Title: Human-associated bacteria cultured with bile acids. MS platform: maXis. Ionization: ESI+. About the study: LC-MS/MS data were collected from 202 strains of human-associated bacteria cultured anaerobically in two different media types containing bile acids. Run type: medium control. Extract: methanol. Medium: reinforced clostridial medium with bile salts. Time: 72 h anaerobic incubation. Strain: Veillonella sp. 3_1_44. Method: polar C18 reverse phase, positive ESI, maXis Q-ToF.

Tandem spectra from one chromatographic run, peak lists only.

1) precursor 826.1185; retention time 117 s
# m/e	Relative intensity
146.0606	575
188.0700	4121
189.0746	534
205.0953	943
622.0297	10000
623.0333	1377

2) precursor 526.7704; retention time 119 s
# m/e	Relative intensity
110.0699	2993
126.0611	1272
129.0670	1292
203.1041	10000
205.0954	1350
206.1276	1057
223.1579	1898
224.1579	1350
226.1158	2113
251.1520	2035
265.0615	1017
317.1409	1467
324.1634	1017
331.1276	1487
341.2135	3132
359.1241	1037
361.1947	4424
377.1863	1252
386.7379	1116
395.2083	1272
462.9000	1252
525.2205	1331

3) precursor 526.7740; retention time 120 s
# m/e	Relative intensity
110.0706	2079
128.0721	1460
139.0667	1980
178.1334	1659
201.1174	1807
203.1007	10000
204.0852	1633
204.1039	1857
205.1011	1659
223.1528	2996
228.1349	1832
240.1303	1534
251.1046	1534
251.1546	1881
306.1538	1534
341.2197	2847
386.1965	1980
411.7244	2153
413.1920	1584
501.2311	1633
509.5841	1486
524.2362	1510

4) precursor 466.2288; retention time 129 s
# m/e	Relative intensity
86.0592	1771
86.0964	1750
110.0726	2917
143.0812	1730
145.0964	2438
171.0741	1687
173.0552	1646
173.1270	1792
196.1343	1854
203.1026	1604
225.1225	2146
250.1166	1542
279.1343	3271
280.1392	1229
317.1658	1395
320.6609	1271
338.1739	1958
376.1553	1395
383.6875	1292
445.2356	1292
449.2045	1229
466.2297	10000

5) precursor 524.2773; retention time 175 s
# m/e	Relative intensity
98.0590	354
120.0785	640
126.0539	459
167.1171	329
171.1486	8193
172.1511	867
199.1434	1978
200.1469	442
217.1335	1057
229.1567	522
245.1116	544
342.1767	564
358.2096	306
376.6816	3206
377.1856	1263
377.6923	652
425.2084	10000
425.3057	360
425.7100	5332
426.2116	2205
449.2499	383
508.2408	1170

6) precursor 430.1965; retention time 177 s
# m/e	Relative intensity
84.0440	1785
98.0598	1694
188.0695	1476
195.0815	1296
240.1387	1040
248.1382	1027
252.1012	1823
270.1336	937
287.1624	2208
288.1236	898
307.1388	1027
308.1251	1527
310.1604	4583
310.6632	4404
316.1397	5122
330.1387	2092
342.1413	1296
349.1529	924
380.1684	1014
380.6627	10000
381.1690	5571
430.1941	4094

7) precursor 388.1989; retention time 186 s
# m/e	Relative intensity
120.0791	3303
166.0861	2910
171.1483	10000
172.1532	1608
177.0967	1521
195.1116	1915
197.1306	2690
199.1431	1901
297.1435	1813
299.1420	1068
318.1166	1550
320.1405	3376
342.1791	2412
345.6662	1155
346.6765	3318
360.1584	3391
361.6639	2866
368.6703	5513
369.1637	1082
369.6711	2749
384.6631	3101
385.1682	1930

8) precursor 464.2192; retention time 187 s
# m/e	Relative intensity
86.0942	1515
120.0802	1989
132.0165	482
136.0711	1343
188.0737	671
217.1312	551
229.1502	938
231.1005	482
267.0659	516
278.1138	465
290.1050	490
325.1883	585
326.1111	740
336.2086	628
353.1449	465
358.1432	1119
398.6639	1093
407.6752	10000
408.1808	6826
408.6826	2367
414.6780	800
464.2230	3176

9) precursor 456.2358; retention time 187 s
# m/e	Relative intensity
91.0546	551
100.0801	395
120.0797	663
133.0583	395
136.0752	10000
185.1705	395
208.1134	492
217.1355	678
227.1034	477
235.1420	4045
245.1262	477
252.1339	514
263.1468	492
264.1421	403
288.1794	507
319.6561	499
325.1779	514
358.2461	454
383.2231	604
400.8521	507
405.2130	611
439.2003	1349

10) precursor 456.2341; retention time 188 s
# m/e	Relative intensity
86.0967	485
116.0700	823
120.0797	829
121.0836	351
131.0791	357
136.0748	10000
137.0789	1154
148.0767	357
217.1303	631
218.1389	472
223.1285	351
229.1569	1078
235.1434	3896
236.1446	440
245.1228	893
263.1410	478
325.1660	427
325.6731	759
342.1428	376
384.2176	466
405.2054	893
439.1966	1078

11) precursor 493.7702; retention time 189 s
# m/e	Relative intensity
86.0978	1098
116.0704	10000
119.0488	1403
136.0740	1808
155.0803	2585
171.0779	1081
183.1499	3108
217.1300	2112
229.1561	2246
233.1615	1233
235.1429	1317
245.1293	1487
252.1277	1250
264.1384	1166
337.2157	2905
360.2014	1368
365.2209	1149
374.1349	1030
399.2040	2297
400.2085	1182
443.1116	1216
444.2285	1115

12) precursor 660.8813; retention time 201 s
# m/e	Relative intensity
86.0977	2043
101.0726	1626
120.0804	1008
197.1295	3396
198.1276	1187
199.1061	2832
201.1214	1042
227.1026	5156
229.1169	2017
242.1494	1221
245.1223	1598
247.1274	1289
296.1966	4856
326.1675	1036
342.1839	1989
344.1808	10000
345.1853	1852
367.2666	1125
395.2609	1357
455.2645	1646
583.3214	4265
584.3295	2311

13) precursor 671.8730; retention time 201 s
# m/e	Relative intensity
86.0974	4131
110.0732	1532
120.0797	3792
129.1012	1870
136.0766	1896
169.1336	5430
171.0735	1350
197.1279	10000
198.1326	1974
229.1583	2676
244.0899	1350
250.1281	1818
296.1954	9741
297.2020	1974
339.1669	1792
342.1894	3064
383.8708	1559
389.2522	1350
395.2616	2832
475.2330	1403
584.7697	1403
671.8687	3196

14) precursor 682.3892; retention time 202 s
# m/e	Relative intensity
120.0825	2461
136.0785	1787
173.1238	1969
183.1492	2124
201.1203	1710
230.1086	1943
263.1341	3135
305.1627	1710
340.1605	2954
355.0455	2150
360.1906	10000
361.1927	1891
425.2564	1943
453.2500	2512
501.2467	1891
546.7928	2695
549.2143	1710
624.3705	1995
636.3547	2798
653.3557	1943
672.3305	1840
679.8549	1891

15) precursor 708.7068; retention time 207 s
# m/e	Relative intensity
86.0966	3606
120.0778	2424
129.1002	1609
136.0724	1588
155.0792	2404
155.1162	2832
183.1118	3325
183.1515	2382
200.1385	10000
211.1402	1910
215.1379	3521
228.1325	2598
245.1091	2039
277.1655	1523
428.2065	1566
633.0071	2939
633.3265	3821
633.6681	4399
635.3372	2769
637.3250	1846
646.0097	1523
678.3425	1523

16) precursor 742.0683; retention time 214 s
# m/e	Relative intensity
84.0462	1691
86.0958	3118
155.1217	2092
193.1303	1288
200.1408	10000
228.1379	1691
325.1840	1248
344.1711	1307
355.2060	1207
411.1851	1348
474.7377	2998
482.7227	1851
483.2495	1469
634.0055	2615
638.3513	1851
640.5132	1449
641.4064	1267
666.0235	3823
666.3568	5029
666.6873	2837
667.0148	1691
704.0583	1147

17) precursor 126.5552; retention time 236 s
# m/e	Relative intensity
82.0657	617
84.9594	10000
108.0437	947
116.9713	638

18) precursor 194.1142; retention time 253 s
# m/e	Relative intensity
84.9596	339
107.0484	7642
124.0740	570
124.1096	601
131.0166	693
135.0433	10000
136.0439	1202
136.9595	493
140.9854	601
176.0848	555
192.0997	447

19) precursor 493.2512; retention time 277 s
# m/e	Relative intensity
219.9566	766
229.1177	809
230.9083	979
271.1046	787
296.8622	787
396.2606	809
406.6583	1809
411.2190	3000
412.2273	1340
417.0126	936
429.2136	1469
431.2466	1107
443.0575	958
447.2406	5830
448.2432	1532
449.2352	894
456.7677	1085
465.2503	10000
466.2541	1511
470.0475	787
483.2549	2489
491.2352	851

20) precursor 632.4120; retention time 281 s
# m/e	Relative intensity
245.1515	334
337.2557	338
355.2624	10000
356.2652	2527
357.2666	311
373.2727	2269
374.2764	776
410.2563	338
410.7560	420
431.2779	1985
432.2780	327
447.2401	1938
448.2478	621
465.2514	2947
466.2553	547
483.2654	593

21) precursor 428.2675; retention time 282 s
# m/e	Relative intensity
147.1176	459
159.1169	432
199.1471	326
213.1619	553
227.1789	382
245.1528	439
337.2509	384
355.2626	10000
356.2656	2974
357.2662	414
373.2726	329
393.2119	385
411.2238	523

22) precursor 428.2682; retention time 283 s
# m/e	Relative intensity
147.1174	308
199.1468	374
213.1629	361
245.1531	504
247.1655	360
319.2411	320
337.2534	374
355.2625	10000
356.2658	2620
357.2716	375
373.2737	691
411.2200	582

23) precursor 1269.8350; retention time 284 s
# m/e	Relative intensity
453.2596	1576
856.5275	309
861.5478	10000
862.5491	6196
863.5549	1708
864.5544	374

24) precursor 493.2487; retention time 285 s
# m/e	Relative intensity
82.9444	699
355.2615	1088
393.2087	865
411.2167	1332
412.2205	777
420.2322	610
429.2242	2242
430.2299	655
431.2763	3430
432.2819	1698
438.7266	544
447.2419	10000
448.2424	1887
449.2464	599
450.2967	655
454.2655	677
457.2796	699
464.7328	544
465.2488	9722
466.2538	4106
467.2606	1676
483.2624	4028

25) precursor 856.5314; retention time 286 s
# m/e	Relative intensity
355.2725	1117
417.2402	1239
435.2514	1035
447.2384	6226
453.2620	4740
454.2593	790
465.2522	10000
466.2550	1907
467.2542	722
471.2684	817
483.2600	2315
484.2760	913
521.2471	667
590.2250	613
642.3879	940
651.3138	613
726.8495	708
730.1003	708
756.6964	913
807.5444	654
840.1522	790
856.5316	6566

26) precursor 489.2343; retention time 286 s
# m/e	Relative intensity
80.9480	2209
107.0848	853
171.1143	853
306.9165	1047
343.8037	892
393.2018	1860
411.2289	833
411.2427	1182
411.7271	1589
430.1846	1047
431.2759	5620
432.2796	1260
433.2436	2559
447.0700	969
447.2405	8394
448.2381	930
449.2943	1124
453.2548	1415
454.2517	1027
465.2488	10000
466.2495	1628
483.2614	2830

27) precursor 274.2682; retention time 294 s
# m/e	Relative intensity
84.9590	5208
88.0769	10000
140.9380	2976
155.0529	3058
190.0850	2976
206.1177	4050
206.9315	3884
220.9360	1983
232.9234	1983
233.1276	3140
248.9324	2066
254.2536	3966
256.2623	3388
257.2687	2810
270.1058	3636

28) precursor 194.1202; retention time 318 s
# m/e	Relative intensity
77.0374	469
83.0868	975
84.9602	1201
98.0605	826
105.0673	507
107.0487	5308
107.9609	600
118.9476	582
121.0888	676
134.9259	600
135.0435	10000
136.0531	957
149.0585	600
164.0809	751
194.1204	713

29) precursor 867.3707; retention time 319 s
# m/e	Relative intensity
80.9473	313
158.9638	313
226.9510	367
388.1321	421
439.1917	313
453.1666	10000
454.1712	2393
455.1602	1154
456.1705	336
548.8742	344
650.6934	329
666.7992	329
673.8044	359
692.7273	306
700.3401	313
705.0500	329
722.4223	321
725.3635	367
767.3955	352
846.7247	421

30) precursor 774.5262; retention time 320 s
# m/e	Relative intensity
90.9795	732
158.9612	884
183.1300	505
218.9220	657
226.1217	530
226.9495	1061
362.2032	884
401.1856	543
431.7179	631
437.1921	10000
438.1973	3499
439.2017	1718
442.8496	644
478.8741	518
502.7957	543
512.7969	555
544.7996	594
643.1256	518
693.2261	631
703.9171	518
718.7869	669
739.1383	555

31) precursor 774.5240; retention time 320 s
# m/e	Relative intensity
84.0434	548
90.9767	563
131.0502	534
156.9852	808
158.9629	1804
194.9407	563
228.8919	620
250.9165	563
362.9234	851
378.9145	693
392.8802	577
413.0754	678
437.1927	10000
438.1924	2454
439.2052	1414
509.9791	548
600.0042	606
614.9398	707
618.9196	620
671.8342	750
679.1374	793
772.5638	967

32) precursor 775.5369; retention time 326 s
# m/e	Relative intensity
128.9562	900
157.0843	848
158.9600	1401
200.9584	952
210.0510	779
226.9445	848
230.9724	848
276.1745	744
284.1370	813
334.8884	709
366.8759	1107
372.8932	1177
375.2203	744
437.1940	10000
438.1965	4326
439.2202	1194
512.9277	674
515.7710	917
518.8694	986
554.8998	1055
637.0064	674
666.8270	657

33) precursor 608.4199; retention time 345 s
# m/e	Relative intensity
215.1794	393
261.1854	373
275.2010	698
339.2659	702
357.2770	10000
358.2805	3352
359.2834	487
394.2668	410
403.2672	337
412.2738	813
431.2453	1689
432.2502	897
449.2584	2378
450.2603	920
467.2713	1118
468.2753	391
608.4250	367

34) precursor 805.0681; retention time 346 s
# m/e	Relative intensity
357.2784	374
415.2816	10000
416.2844	2269
433.2914	1691
434.2948	402

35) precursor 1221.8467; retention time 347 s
# m/e	Relative intensity
437.2634	5586
438.2668	1571
823.5502	536
824.5433	882
825.5413	1442
826.5549	528
827.5322	320
829.5580	10000
830.5600	4395
831.5615	1622

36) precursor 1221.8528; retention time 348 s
# m/e	Relative intensity
437.2640	5059
438.2677	1552
823.5370	623
824.5436	1700
825.5493	1997
827.5327	370
829.5573	10000
830.5627	4880
831.5623	1720
832.5704	405

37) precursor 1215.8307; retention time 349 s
# m/e	Relative intensity
437.2629	1760
627.3985	313
823.5411	10000
824.5462	5112
825.5469	1357
826.5485	338
829.5582	2666
830.5603	743

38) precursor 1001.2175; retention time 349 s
# m/e	Relative intensity
357.2780	1537
599.4072	571
599.9191	322
608.4196	10000
608.9213	6851
609.4234	3337
609.9243	1100
610.4208	301
823.5419	659
824.5426	309

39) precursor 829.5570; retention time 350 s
# m/e	Relative intensity
357.2797	363
415.2810	737
433.2950	312
437.1951	3574
437.2628	10000
438.1929	610
438.2654	2278
829.5526	470

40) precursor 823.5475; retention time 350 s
# m/e	Relative intensity
84.0447	400
407.1981	465
415.2833	1208
431.2511	4470
432.2584	1384
433.2446	455
437.1902	1719
437.2601	4043
449.2589	4639
450.2603	641
451.2671	390
455.2672	437
467.2678	3391
468.2748	1821
482.2617	418
485.2795	539
592.3722	651
601.9052	465
609.8840	465
627.4048	873
627.8947	1431
823.5427	10000

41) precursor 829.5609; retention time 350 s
# m/e	Relative intensity
357.2775	315
415.2850	868
437.1905	2198
437.2628	10000
438.1959	574
438.2670	2886
439.2702	593
455.2805	351
757.5078	408
829.5540	479

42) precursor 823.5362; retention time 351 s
# m/e	Relative intensity
144.9921	318
228.0992	318
357.2770	346
415.2924	408
416.2948	789
428.2818	311
431.2624	1549
437.1918	325
437.2621	1902
449.2615	864
450.2516	463
467.2659	650
505.2543	353
560.2802	374
618.3787	560
627.3935	913
627.8298	359
627.8982	2551
628.4041	1017
647.9050	297
718.6728	408
823.5414	10000

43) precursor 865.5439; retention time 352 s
# m/e	Relative intensity
80.9476	727
168.1242	525
244.1261	592
245.0781	660
435.2484	485
437.2673	2786
438.2521	606
453.2562	714
456.2565	538
461.0693	606
473.2389	10000
474.2444	3701
475.2349	1885
476.2525	848
477.2469	1077
555.1524	660
611.2272	498
618.2075	592
628.4194	660
726.2372	848
784.8206	538
844.4868	579

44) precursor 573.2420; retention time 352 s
# m/e	Relative intensity
181.9447	590
290.1287	590
344.2172	443
351.1366	459
389.2283	443
415.2857	1705
431.2411	557
432.2551	820
437.2634	10000
438.2118	640
438.2678	1147
449.2217	443
449.2592	640
453.2367	656
479.2300	574
489.2229	426
505.2561	2410
506.2498	1131
509.4581	803
528.1644	525
570.3275	410
571.2729	640

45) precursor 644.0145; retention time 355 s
# m/e	Relative intensity
158.9750	1254
193.0837	1199
199.1031	1281
254.9223	1281
264.9392	1281
266.9508	1144
284.9956	1199
286.8894	1117
301.9060	1035
310.8694	1117
382.8345	1144
432.4863	1090
437.2639	10000
438.2679	4658
493.7538	1117
495.2369	1144
505.2512	2751
530.2014	1281
548.7939	1254
553.2309	1063
573.2353	1744
599.1603	1281

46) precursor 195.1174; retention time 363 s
# m/e	Relative intensity
85.9432	435
98.0630	447
107.0493	1814
131.9476	399
134.1015	399
135.0443	10000
136.0443	593
138.0486	677
139.0033	399
139.1083	883
176.0732	399

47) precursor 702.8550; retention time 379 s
# m/e	Relative intensity
128.9552	1650
132.9836	613
158.9642	4600
195.1104	991
211.0464	1108
226.9482	10000
255.9815	825
264.9258	637
278.9112	967
296.8773	967
365.1371	896
365.1855	1085
368.9862	1085
386.8894	802
391.3078	660
430.8342	590
437.2044	1580
437.2487	707
471.8557	660
533.1177	637
593.7841	590
607.2090	1014

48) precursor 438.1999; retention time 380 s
# m/e	Relative intensity
128.9582	10000
137.0945	4201
182.0803	4348
186.9149	6372
189.1190	4781
251.1695	6232
265.0997	4927
279.1301	5217
279.1557	9274
335.2253	4348
366.1589	4348
377.2648	3479
378.2453	5939
416.2665	3912
436.2309	7244
436.3874	5506

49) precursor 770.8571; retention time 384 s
# m/e	Relative intensity
90.9737	2268
96.9160	928
158.9643	2036
200.9488	2705
211.1405	1134
226.9490	10000
294.2093	1031
338.3466	1315
355.2149	1057
357.2759	1083
359.8808	1057
360.8623	980
370.2726	1005
397.1422	1083
430.8970	1572
432.8463	1881
433.0111	1469
437.1922	9355
438.1964	2913
504.8824	1005
578.7902	1108
626.8259	1289

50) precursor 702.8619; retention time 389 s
# m/e	Relative intensity
90.9750	3613
158.9652	2695
164.9216	786
165.0522	812
176.9270	1021
203.0966	733
226.9502	10000
228.9606	1283
242.9483	1256
262.8637	733
320.8613	1807
360.3241	2095
360.8458	1256
361.3331	890
362.1953	812
382.8083	995
430.8381	890
446.9008	837
463.8142	1361
493.1667	759
520.7802	1256
658.9119	759

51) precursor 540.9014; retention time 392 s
# m/e	Relative intensity
83.0868	656
88.0768	541
90.9780	901
128.9519	721
158.9651	574
184.8765	623
200.9001	1099
200.9510	10000
203.0524	721
247.1356	590
252.8748	869
256.2493	590
257.2618	640
267.1717	705
304.8615	672
314.8344	541
336.9258	1262
340.9551	590
341.2020	492
362.8517	508
430.8333	508
531.8036	557

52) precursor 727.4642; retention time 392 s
# m/e	Relative intensity
158.9656	1000
190.9302	1025
200.9516	1538
216.9246	2666
226.9483	1538
252.8735	2230
254.8963	1051
256.1775	974
297.1952	974
320.8675	2333
321.8513	1102
336.9323	1025
388.8512	3052
396.8822	974
437.1825	1077
452.8677	1128
456.8923	974
493.2603	1077
685.4203	1487
723.4930	1333
724.5163	1512
727.4688	10000

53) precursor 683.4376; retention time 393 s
# m/e	Relative intensity
90.9775	797
97.0987	918
135.0025	1208
149.1343	1208
200.9646	1111
230.9877	1353
242.8467	991
273.0700	773
276.0375	991
294.8675	797
352.7818	918
361.0263	1039
369.2159	822
388.8587	1328
550.9762	773
553.1414	1063
617.4515	966
644.0322	797
650.8963	966
681.2457	822
681.5244	1087
683.4302	10000

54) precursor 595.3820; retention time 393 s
# m/e	Relative intensity
88.0204	659
90.9745	547
137.0947	900
184.8900	675
184.9339	884
189.0661	900
200.9493	530
213.0501	530
217.9259	530
232.1353	547
275.8593	643
307.2286	627
313.3379	692
326.9119	563
330.3463	563
339.1640	563
352.9152	595
384.2424	579
388.8779	675
419.0253	563
592.4072	595
595.3814	10000

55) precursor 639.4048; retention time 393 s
# m/e	Relative intensity
90.9749	778
163.0758	605
224.8801	756
226.9576	821
264.9331	821
275.9288	929
294.8656	929
310.9262	734
311.2845	799
320.8631	605
336.1911	670
342.8835	670
377.2356	886
437.1869	950
438.2059	1188
458.8849	972
546.2928	778
550.3214	821
595.1664	691
623.3620	691
637.4467	670
639.4143	10000

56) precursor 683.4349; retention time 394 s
# m/e	Relative intensity
174.9584	1050
200.9474	764
214.1136	955
216.9206	1694
219.0726	1146
223.0650	859
263.1978	931
299.0664	716
310.8532	692
312.0539	811
312.8740	668
330.8960	1193
331.1721	859
386.0111	716
411.0923	1002
414.7795	955
414.8669	811
415.7714	716
434.8031	740
534.4324	836
569.2394	1312
683.4312	10000

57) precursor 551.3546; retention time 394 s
# m/e	Relative intensity
107.0840	1137
156.0716	765
174.9548	859
199.0906	719
211.0260	719
261.1754	742
268.3008	1647
269.2191	905
281.1045	1021
281.9941	1114
293.2036	649
298.3412	649
305.2514	742
336.9225	696
345.2353	2065
417.3799	1091
446.2228	859
547.4735	859
548.3525	789
549.3593	742
549.4686	789
551.3512	10000

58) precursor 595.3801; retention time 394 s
# m/e	Relative intensity
126.0653	1055
153.0535	1166
163.1487	1028
184.8900	4138
200.9545	2056
228.8763	1472
252.8709	944
311.2895	944
317.8698	1028
320.8846	1139
321.8669	1306
340.3492	1028
353.2636	972
370.1715	1000
415.7802	972
421.0287	1611
422.0348	1750
438.2579	1111
446.8925	1111
459.1899	1194
510.2803	1722
595.3860	10000

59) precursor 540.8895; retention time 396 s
# m/e	Relative intensity
155.0714	756
158.9627	1299
181.0839	1066
183.1467	775
184.8892	1434
200.9526	10000
224.8921	756
226.8710	737
226.8921	930
226.9508	1337
237.1053	756
250.8847	717
252.8815	775
256.2617	2908
264.2678	737
269.8550	737
284.2628	1202
287.0035	1163
311.2917	1085
312.3131	1725
359.8357	717
503.1635	775

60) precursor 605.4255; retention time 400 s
# m/e	Relative intensity
91.9809	522
123.1179	416
128.9503	1025
133.9885	532
151.1486	474
172.9760	319
200.9522	10000
205.9098	464
291.1605	387
310.9364	503
319.1903	387
336.9254	967
352.8438	387
375.2989	338
400.9423	329
422.8154	319
537.4022	309
538.4051	329
558.5178	309
602.4754	503
603.4694	377
605.4255	3530

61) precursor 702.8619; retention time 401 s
# m/e	Relative intensity
90.9755	2000
125.0979	493
157.0961	493
158.9608	1907
184.8891	480
226.9511	10000
252.8757	467
272.9777	587
285.1214	453
294.8658	667
294.9404	1067
295.8584	587
308.9316	453
361.2274	587
362.8414	1067
364.8517	600
373.6850	560
379.1075	533
413.2302	680
430.8966	493
522.8003	627
655.1593	480

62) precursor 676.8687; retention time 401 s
# m/e	Relative intensity
123.0382	540
139.0367	540
158.9684	1024
200.9524	10000
268.8430	595
268.9977	567
298.0738	581
332.8534	830
336.9262	3042
339.1602	636
378.2484	719
404.9115	941
428.8395	498
471.3069	567
474.6891	650
500.9032	664
539.3784	553
615.3995	498
616.3987	498
661.1823	498
673.3796	512
673.9409	526

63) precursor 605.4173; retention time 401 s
# m/e	Relative intensity
128.9539	663
132.9633	801
158.9674	400
186.0747	492
200.9512	10000
205.0759	481
264.9382	481
266.8628	458
283.2724	629
331.2404	743
332.9558	435
354.8366	629
358.8446	458
372.3037	492
373.2307	412
377.2636	515
379.1473	526
403.0034	458
404.9182	572
559.3591	481
602.3292	504
603.5721	526
